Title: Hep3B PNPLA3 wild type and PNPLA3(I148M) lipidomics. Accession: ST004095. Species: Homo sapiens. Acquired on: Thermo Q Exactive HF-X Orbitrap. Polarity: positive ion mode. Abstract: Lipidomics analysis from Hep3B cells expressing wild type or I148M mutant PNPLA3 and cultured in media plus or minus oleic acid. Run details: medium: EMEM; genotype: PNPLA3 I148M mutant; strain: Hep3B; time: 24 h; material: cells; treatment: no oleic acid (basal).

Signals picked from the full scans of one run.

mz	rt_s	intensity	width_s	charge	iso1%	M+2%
344.2276	49	8.9e5	13	-	-	-
202.1800	52	8.1e5	10	1	12	-
226.9513	53	2.5e6	5	-	-	-
280.0918	53	2.4e6	5	1	8	-
239.1487	53	2.3e6	13	-	-	-
305.1567	53	1.9e6	8	1	13	-
256.1752	53	1.2e6	13	1	13	-
284.1062	53	1.1e6	6	-	-	-
388.2537	53	9.9e5	12	-	-	-
300.2014	53	8.9e5	14	1	12	-
349.1829	53	8.8e5	7	1	12	-
432.2800	53	6.5e5	13	1	25	-
393.2090	53	6.4e5	7	-	-	-
283.1749	53	6.2e5	14	-	-	-
277.1046	53	4.9e5	7	-	-	-
414.3364	54	1.1e6	10	1	28	-
231.1201	54	1.0e6	7	-	-	-
275.1462	54	5.7e5	6	-	-	-
213.1096	55	2.0e6	6	1	11	-
201.1096	55	1.1e6	7	1	13	-
245.1358	55	8.0e5	7	-	-	-
401.3264	56	1.4e6	7	2	58	-
259.1514	56	8.4e5	7	-	-	-
241.1044	56	8.3e5	6	-	-	-
285.1305	56	7.4e5	7	-	-	-
464.2850	56	4.8e5	6	1	27	-
209.2011	57	1.8e6	7	1	15	-
271.1513	57	1.5e6	7	1	12	-
400.3188	57	1.1e6	6	2	46	-
243.1201	57	1.1e6	6	-	-	-
212.1491	57	7.6e5	12	-	-	-
420.2588	57	5.8e5	8	-	-	-
255.1201	57	5.3e5	6	-	-	-
257.1357	57	6.8e6	6	1	12	2
398.3414	57	4.2e6	9	1	33	5
331.2086	57	2.8e6	6	1	16	-
233.0783	57	1.7e6	8	1	14	-
315.1776	57	1.3e6	7	1	18	19
284.1180	57	7.0e5	6	1	17	-
301.1621	57	5.2e5	8	-	-	-
299.1099	58	5.0e6	7	1	15	2
251.1851	58	3.1e6	8	1	13	-
267.1565	58	1.4e6	7	1	16	-
439.3527	58	1.3e6	7	1	28	-
269.1357	58	1.2e6	7	1	13	-
225.1385	58	1.2e6	8	1	18	-
254.1361	58	8.5e5	7	1	14	-
252.1803	58	7.3e5	9	-	-	-
309.1669	58	6.4e5	8	-	-	-
327.1776	58	5.7e5	7	-	-	-
326.2534	58	5.6e5	9	-	-	-
207.1590	59	2.6e6	8	1	14	14
224.1855	59	1.8e6	8	1	11	21
252.2168	59	9.0e5	8	-	-	-
277.1280	59	8.6e5	8	1	20	-
309.2268	59	8.1e5	9	-	-	-
235.1538	59	6.7e5	8	-	-	-
294.1544	59	6.7e5	8	-	-	-
268.2117	59	5.0e5	8	-	-	-
322.1857	60	8.9e5	8	-	-	-
429.1906	60	6.2e5	8	1	23	-
259.1228	61	5.5e5	8	1	30	-
264.1804	61	5.1e5	8	-	-	-
250.1776	61	4.9e5	9	-	-	-
306.2900	62	5.4e5	11	1	25	-
232.1906	62	5.1e5	8	-	-	-
228.1957	63	1.4e6	10	1	14	-
239.1277	63	6.5e5	8	-	-	-
357.9559	65	1.0e6	7	-	-	-
359.9535	65	5.5e5	7	-	-	-
323.1462	66	8.5e5	10	-	-	-
338.2533	67	3.6e6	9	1	15	-
318.1908	67	2.5e6	9	1	19	-
488.2996	67	2.0e6	9	1	36	-
343.2088	67	1.5e6	11	1	19	10
321.2269	67	1.3e6	7	1	11	-
365.3160	67	1.2e6	11	1	24	-
544.3629	67	1.1e6	9	-	-	-
366.2847	67	9.9e5	7	-	-	-
475.2888	67	9.2e5	9	1	14	-
346.2221	67	7.4e5	9	-	-	-
455.1646	67	5.7e5	8	1	33	-
317.1358	67	5.4e5	10	-	-	-
488.2640	68	4.5e6	10	1	32	7
299.1826	68	3.1e6	8	1	15	-
281.1381	68	2.6e6	10	1	19	-
294.2273	68	1.8e6	8	-	-	-
514.3160	68	1.5e6	10	1	40	-
322.2585	68	9.7e5	8	1	17	-
277.2007	68	7.9e5	8	1	18	-
376.2327	69	2.2e6	9	1	20	-
446.2532	69	1.5e6	8	1	24	-
474.2846	70	3.0e6	10	-	-	-
473.2640	70	8.0e5	9	-	-	-
271.1877	70	6.1e5	8	-	-	-
260.2218	70	5.6e5	8	-	-	-
225.1960	71	2.4e6	8	1	12	-
249.2058	71	7.3e5	8	-	-	-
381.1881	71	4.8e5	9	-	-	-
332.1489	72	2.6e6	8	1	20	-
360.1801	72	2.6e6	8	1	20	4
315.1222	72	1.1e6	9	1	20	-
229.6741	72	9.4e5	221	-	-	-
331.2488	73	1.7e6	10	1	19	-
353.0781	73	8.4e5	9	1	28	-
288.2894	74	2.3e6	10	1	19	-
343.2952	74	2.2e6	8	1	24	-
240.2320	74	1.1e6	8	1	15	-
313.3210	77	4.7e6	11	1	21	2
301.2847	77	1.5e6	7	1	19	-
272.2582	77	6.7e5	10	1	17	-
244.2059	78	4.3e6	4	1	19	-
214.2528	79	4.8e5	7	1	16	-
304.2996	84	6.1e6	10	1	21	2
306.2635	84	4.6e6	8	1	18	2
230.2477	84	1.9e6	7	1	14	-
785.6507	84	9.5e5	6	1	58	13
250.1588	84	7.4e5	5	-	-	-
289.2370	84	5.8e5	8	1	18	-
343.1536	89	2.2e6	10	1	21	3
381.1094	89	1.0e6	10	1	24	-
388.2114	90	4.0e6	10	1	25	-
360.1801	90	3.2e6	9	1	22	4
288.2530	90	3.2e6	10	1	18	-
387.1910	90	8.5e5	9	-	-	-
430.3474	92	6.5e5	13	2	62	-
298.2738	93	6.8e5	10	1	20	-
311.2091	93	6.7e5	10	1	16	-
280.2632	93	6.1e5	9	1	29	-
264.1745	93	9.4e5	8	1	26	-
312.2295	93	9.3e5	10	1	19	-
291.2315	93	5.0e5	12	-	-	-
267.1717	94	5.1e6	10	1	13	-
298.3466	95	9.1e5	13	1	22	-
385.2734	96	7.2e5	6	1	29	-
324.2167	98	1.9e6	11	1	20	-
399.2503	98	7.8e5	12	1	21	-
371.3265	98	7.4e5	8	1	20	-
279.1589	99	4.6e6	10	1	18	2
378.3211	99	6.0e5	10	1	22	-
301.1408	100	3.6e6	10	1	18	2
317.1147	100	8.8e5	10	1	18	7
342.1673	100	8.6e5	10	-	-	-
579.2925	100	5.9e5	9	1	32	-
316.3208	100	5.8e5	12	1	24	-
323.1963	100	4.9e5	11	1	21	-
468.3083	104	2.2e6	9	1	27	4
393.3290	104	6.0e5	11	-	-	-
329.3160	104	5.2e5	8	1	19	-
568.3396	108	5.8e5	12	1	33	7
548.3460	108	5.2e5	7	1	25	-
512.4155	109	1.4e6	45	1	30	5
468.3892	109	9.7e5	49	1	26	5
688.5201	110	8.1e5	75	-	-	-
732.5464	111	6.4e5	76	-	-	-
494.3240	113	3.1e6	13	1	27	5
544.3396	113	1.5e6	14	1	30	7
332.3310	114	2.3e6	12	1	26	2
520.3396	114	9.8e5	18	1	29	5
502.2926	115	9.4e5	6	1	28	6
258.2790	117	6.6e5	8	1	13	-
282.2789	121	6.2e6	7	1	19	2
300.2895	122	5.7e6	7	1	20	2
530.2879	124	4.7e5	7	1	28	-
482.3240	126	1.7e6	9	1	24	4
316.2844	126	9.5e5	13	1	19	-
326.3779	128	2.7e6	13	1	23	3
790.5882	128	6.4e5	95	-	-	-
330.3364	130	7.8e5	12	1	22	-
339.2892	132	6.4e5	9	1	23	-
746.5618	134	8.8e5	105	1	41	-
702.5357	135	1.3e6	105	-	-	-
302.3052	135	1.2e6	14	1	20	-
508.3397	135	7.5e5	10	1	28	-
688.5201	148	1.1e6	37	1	39	9
400.3417	150	4.3e6	8	1	26	4
644.4939	150	1.9e6	13	1	33	8
482.4048	150	1.7e6	72	1	30	-
438.3786	150	1.0e6	40	1	26	5
350.3261	150	6.9e5	22	-	-	-
394.3524	150	5.7e5	36	1	28	-
600.4677	151	2.3e6	14	1	30	7
311.2554	152	5.4e5	20	1	23	-
556.4415	154	2.7e6	16	1	31	-
496.3053	154	5.8e5	9	-	-	-
499.5867	154	5.5e5	10	-	-	-
493.1232	154	5.3e5	10	-	-	-
518.3214	155	5.0e6	9	1	27	8
512.4154	155	3.3e6	14	1	31	5
274.2738	155	3.2e6	523	-	-	-
534.2947	155	4.9e5	7	1	23	-
286.3101	156	5.2e5	6	1	19	-
476.2743	157	8.4e5	5	1	22	-
468.3891	158	2.8e6	13	1	26	-
313.2733	158	8.4e5	7	1	17	-
540.4467	159	1.5e6	111	-	-	-
275.2773	159	5.9e5	475	-	-	-
424.3628	161	2.1e6	14	1	25	48
672.5250	161	1.1e6	77	1	36	10
760.5780	161	6.6e5	40	-	-	-
246.2426	161	5.6e5	285	-	-	-
584.4729	162	1.4e6	91	1	36	10
716.5512	162	8.9e5	47	1	36	-
469.3131	163	3.4e6	15	1	29	5
628.4990	163	1.3e6	75	1	37	-
492.3889	163	1.1e6	14	1	35	-
485.2871	163	5.4e5	15	1	30	-
380.3367	164	1.5e6	14	1	23	-
544.3368	164	1.0e6	9	1	28	-
363.3100	164	8.9e5	13	1	19	-
567.3553	164	6.9e5	8	1	30	-
550.3747	164	5.4e5	7	-	-	-
527.3867	164	4.7e5	8	-	-	-
681.3426	164	8.0e5	10	-	-	-
532.9774	164	5.4e5	11	-	-	-
525.8567	164	5.3e5	12	-	-	-
346.3327	165	5.5e5	6	1	22	-
319.2840	165	5.5e5	12	-	-	-
486.3456	166	1.0e6	6	-	-	-
509.3341	166	7.7e5	6	1	29	-
336.3104	166	6.9e5	13	1	20	-
480.3082	168	6.8e6	8	1	26	5
360.3621	168	1.3e6	13	1	27	-
594.3763	168	9.3e5	21	-	-	-
420.3317	173	1.7e6	14	1	26	-
425.2870	173	1.0e6	8	1	28	-
650.4386	174	5.6e5	10	1	36	-
654.3316	176	1.7e6	9	1	33	8
637.3051	176	1.4e6	9	1	34	8
682.3656	176	4.8e5	19	-	-	-
480.3447	182	1.4e6	12	1	30	-
328.3208	183	5.2e5	9	1	21	-
603.4968	185	7.7e5	16	2	82	-
622.4076	189	6.8e5	24	1	36	8
482.3607	190	1.0e6	12	1	28	5
510.3554	192	5.1e6	11	1	28	6
408.2929	194	9.6e5	10	1	31	4
468.3084	196	1.1e6	7	1	23	-
358.3677	198	1.3e6	12	1	23	-
536.3709	199	5.6e5	12	-	-	-
299.2579	202	5.3e5	15	1	16	-
554.1757	208	1.5e6	7	1	49	30
371.1010	208	9.1e5	7	1	30	16
716.5514	222	8.8e5	59	1	47	10
672.5253	225	1.4e6	25	-	-	-
628.4992	229	2.1e6	20	1	39	8
650.4388	230	3.5e6	24	1	38	8
428.3728	230	9.8e5	9	1	26	-
374.3626	230	4.8e5	11	1	24	-
584.4730	232	2.5e6	20	1	32	7
540.4467	236	3.0e6	18	1	32	6
676.4544	239	8.6e5	24	-	-	-
546.3526	240	6.1e6	10	1	27	5
496.4205	240	3.1e6	16	1	27	6
562.3265	240	5.2e5	9	1	28	-
527.8957	240	5.4e5	6	-	-	-
520.8803	240	5.3e5	6	-	-	-
379.2815	242	1.4e6	7	1	25	-
524.3337	242	5.7e5	11	-	-	-
504.3059	243	1.7e6	8	1	28	-
341.3049	243	1.4e6	8	1	19	-
452.3942	244	2.0e6	15	1	29	-
464.3137	244	6.2e5	8	1	31	-
352.2455	244	6.0e5	13	-	-	-
550.3865	245	3.4e6	12	1	35	7
408.3681	248	1.5e6	14	1	25	-
391.3414	248	7.5e5	13	1	20	-
508.3398	250	7.8e5	8	1	28	-
364.3419	254	6.9e5	13	1	25	-
226.1801	271	8.8e5	14	1	14	-
430.3639	272	2.1e6	14	1	25	4
228.1958	272	1.2e6	14	1	16	-
431.3844	272	1.0e6	14	1	30	5
408.3083	272	9.4e5	15	1	25	-
538.3867	272	6.3e5	13	1	30	-
746.6702	276	4.8e5	9	-	-	-
508.3762	282	6.6e5	18	1	29	-
466.3291	288	6.1e5	9	1	27	-
628.1945	295	1.8e6	7	1	52	38
510.3916	295	6.6e5	17	1	35	-
538.3865	297	1.5e6	15	1	32	5
430.3638	300	1.3e6	13	1	24	5
228.1958	300	1.2e6	13	1	16	-
431.3842	300	7.2e5	10	1	29	-
244.1906	300	6.7e5	14	1	14	-
810.6036	300	5.5e5	12	2	100	-
408.3082	300	5.1e5	13	1	29	-
352.2455	315	5.6e5	24	-	-	-
284.2946	319	5.2e5	12	1	20	-
429.2101	323	1.5e6	6	1	22	8
839.6248	323	6.7e5	13	2	88	-
746.6738	332	2.7e6	30	1	56	16
745.6562	333	4.6e6	17	-	-	-
739.5728	333	5.4e5	52	-	-	-
725.6873	334	8.5e5	8	1	35	-
868.6453	341	7.7e5	11	2	93	-
490.3886	343	5.4e5	15	-	-	-
435.3214	344	5.0e6	16	-	-	-
464.3367	346	2.1e6	14	1	34	6
450.3572	346	1.8e6	14	1	31	7
464.3731	346	1.1e6	14	-	-	-
422.3258	346	6.1e5	14	1	25	-
798.5871	347	4.8e6	10	1	53	16
819.5163	347	3.5e6	11	1	46	20
209.0807	347	1.7e6	12	1	15	-
279.1588	347	1.5e6	12	1	16	-
520.4357	347	1.0e6	14	1	33	-
438.3187	347	4.8e5	14	1	31	-
436.3250	348	1.4e6	16	-	-	-
393.2976	356	8.3e5	8	1	23	-
552.4024	362	2.2e6	15	1	32	7
897.6671	363	5.0e5	13	2	100	-
510.3554	366	1.2e6	7	1	29	-
746.6725	369	3.3e6	26	1	60	-
665.5977	370	2.0e6	24	1	57	16
683.6082	370	1.7e6	24	1	51	15
739.5738	371	1.0e6	24	1	48	20
700.6067	371	7.6e5	20	-	-	-
759.6721	371	6.1e5	22	1	47	-
718.6458	372	1.2e6	70	1	53	15
748.6858	372	5.2e5	25	1	21	-
721.5845	373	4.9e5	19	1	41	-
760.6916	373	4.8e5	19	1	66	17
483.4083	374	5.0e5	273	-	-	-
699.6034	375	1.4e6	22	-	-	-
926.6880	375	9.5e5	8	2	113	-
623.8031	375	5.8e5	8	3	107	-
725.6876	376	1.7e6	21	1	41	-
704.6339	376	1.5e6	20	-	-	-
367.3358	377	5.5e5	9	1	38	-
482.4049	381	1.7e6	411	-	-	-
760.5795	381	1.2e6	52	-	-	-
401.3412	381	6.4e5	7	1	24	-
955.7092	384	7.8e5	8	2	104	-
643.1506	384	6.6e5	8	3	101	-
702.2139	385	2.9e6	6	1	62	46
729.2246	385	8.7e5	5	1	62	44
700.6067	390	8.1e5	78	-	-	-
721.5846	390	4.8e5	38	-	-	-
570.4574	391	2.6e6	412	-	-	-
748.6857	391	6.3e5	76	1	21	-
703.5401	391	5.9e5	67	1	25	-
614.4836	392	2.3e6	302	-	-	-
740.5790	392	6.1e5	37	1	38	-
984.7296	393	7.8e5	7	2	94	-
790.5886	393	7.3e5	92	-	-	-
527.4346	393	7.1e5	275	-	-	-
658.5098	393	2.0e6	354	-	-	-
662.4976	393	7.0e5	7	3	101	-
739.5736	394	1.1e6	41	-	-	-
526.4312	395	2.3e6	458	-	-	-
725.6875	395	1.6e6	35	1	43	10
571.4608	395	8.7e5	278	-	-	-
759.6721	395	7.1e5	41	-	-	-
703.6279	396	4.9e6	78	1	33	8
702.5363	396	1.5e6	291	-	-	-
683.6568	396	1.1e6	75	-	-	-
725.6077	396	1.0e6	63	-	-	-
438.3788	399	8.8e5	244	-	-	-
615.4869	400	8.3e5	266	-	-	-
681.8450	402	6.3e5	7	3	123	-
1013.7503	402	5.0e5	7	2	110	-
494.3604	405	1.7e6	8	1	30	-
701.1927	411	6.3e5	8	3	103	-
538.4234	414	8.2e5	15	1	32	-
482.3240	414	8.1e5	38	-	-	-
463.3534	414	1.1e6	24	-	-	-
859.6056	414	7.4e5	20	-	-	-
720.5415	419	5.4e5	8	3	122	-
457.2713	422	1.1e6	35	-	-	-
860.6089	422	5.0e5	19	-	-	-
441.2974	424	4.5e6	37	1	26	-
746.6722	424	3.7e6	58	1	56	-
464.3732	424	2.0e6	25	1	32	5
419.3154	425	4.2e6	27	1	28	5
729.6502	427	1.2e6	33	1	59	18
683.6082	429	2.2e6	76	1	51	18
699.6034	429	1.7e6	76	-	-	-
406.3289	429	5.3e5	10	-	-	-
682.6536	430	4.7e6	75	-	-	-
665.5976	430	2.6e6	75	1	50	-
718.6459	430	1.5e6	75	1	53	16
352.2456	430	6.1e5	10	1	24	-
760.6928	431	8.0e5	38	-	-	-
492.4025	436	8.6e5	11	1	29	8
360.3233	436	7.2e5	10	1	24	-
338.3414	437	2.0e6	11	1	22	-
470.4201	437	9.6e5	11	1	34	-
776.2320	446	2.3e6	5	1	68	58
344.2945	446	8.2e5	7	1	24	-
803.2429	446	7.3e5	5	1	60	47
730.6529	447	6.1e5	23	-	-	-
746.6701	448	3.4e6	28	-	-	-
774.7097	448	4.9e5	23	-	-	-
867.5166	450	5.8e6	5	1	58	17
889.4985	450	3.6e6	5	1	53	15
849.5063	450	1.0e6	7	1	45	16
911.4802	450	6.8e5	7	1	57	19
905.4662	450	6.7e5	6	1	44	16
729.6501	451	1.1e6	21	-	-	-
